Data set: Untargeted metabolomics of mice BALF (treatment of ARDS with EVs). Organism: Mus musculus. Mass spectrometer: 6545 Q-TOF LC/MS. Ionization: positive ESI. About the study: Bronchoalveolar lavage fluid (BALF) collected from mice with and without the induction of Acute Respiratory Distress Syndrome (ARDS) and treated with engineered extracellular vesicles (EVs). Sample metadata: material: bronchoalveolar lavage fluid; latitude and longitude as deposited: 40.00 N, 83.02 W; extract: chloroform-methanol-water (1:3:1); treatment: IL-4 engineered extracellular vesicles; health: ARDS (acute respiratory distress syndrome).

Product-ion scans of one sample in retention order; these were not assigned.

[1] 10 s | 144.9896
Peak m/z = 144.993; 128.937; 127.035; 127.024; 126.984; 116.954; 116.907; 115.022; 101.951; 100.948; 86.990; 84.961
RelativeIntensity = 100; 8; 16; 12; 6; 6; 9; 8; 4; 11; 12; 45

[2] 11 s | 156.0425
Peak m/z = 156.045; 138.991; 138.963; 137.909; 134.941; 125.964; 120.954; 112.104; 112.053; 98.974; 96.995; 95.027; 95.009; 89.967; 84.981; 84.960; 80.990; 80.964; 78.984; 66.016; 56.962
RelativeIntensity = 96; 6; 73; 10; 37; 26; 39; 3; 100; 57; 18; 8; 22; 24; 4; 45; 3; 46; 50; 28; 30

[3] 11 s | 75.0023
Peak m/z = 72.970; 72.936; 56.965; 56.942; 55.932; 50.971
RelativeIntensity = 3; 68; 100; 31; 22; 28

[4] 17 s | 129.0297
Peak m/z = 124.944; 118.920; 111.030; 109.020; 97.004; 85.024; 84.959; 83.086; 83.008; 79.011; 76.999; 76.926; 72.938; 68.981; 62.983; 56.942; 55.052; 53.021; 51.942
RelativeIntensity = 6; 4; 2; 3; 69; 9; 28; 3; 10; 19; 8; 7; 7; 16; 4; 100; 9; 5; 6

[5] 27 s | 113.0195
Peak m/z = 113.020; 95.046; 95.009; 94.973; 94.936; 90.976; 89.976; 84.960; 75.006; 68.982; 62.980
RelativeIntensity = 79; 3; 100; 9; 21; 13; 4; 39; 3; 2; 8

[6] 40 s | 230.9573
Peak m/z = 230.961; 214.972; 214.784; 214.079; 212.998; 212.976; 212.936; 212.913; 206.993; 199.154; 199.060; 198.986; 198.924; 198.910; 194.965; 194.934; 188.168; 180.972; 156.888; 144.003
RelativeIntensity = 100; 9; 2; 12; 16; 3; 5; 13; 10; 1; 1; 27; 4; 6; 6; 17; 3; 2; 19; 11

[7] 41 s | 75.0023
Peak m/z = 75.002; 62.981; 56.202; 50.972
RelativeIntensity = 100; 5; 2; 16

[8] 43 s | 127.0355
Peak m/z = 127.035; 109.024; 108.984; 106.981; 98.937; 95.007; 80.993; 70.978
RelativeIntensity = 100; 46; 6; 6; 2; 16; 1; 9

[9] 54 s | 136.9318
Peak m/z = 136.934; 126.956; 122.958; 119.009; 118.973; 118.944; 114.126; 108.986; 108.908; 106.973; 100.933; 93.129; 92.965; 90.949; 80.991; 80.943; 63.943; 60.985
RelativeIntensity = 100; 4; 8; 24; 12; 18; 1; 27; 3; 5; 12; 1; 7; 3; 18; 2; 5; 12

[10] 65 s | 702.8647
Peak m/z = 498.900; 430.914; 362.927; 294.936; 226.952; 158.966; 90.976
RelativeIntensity = 4; 15; 31; 8; 100; 12; 13

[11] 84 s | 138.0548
Peak m/z = 138.054; 120.042; 94.067; 92.051; 80.948; 77.041
RelativeIntensity = 100; 3; 13; 17; 42; 3

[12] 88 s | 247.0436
Peak m/z = 247.044; 229.031; 187.058; 186.913; 175.126; 82.944
RelativeIntensity = 100; 3; 2; 24; 8; 38
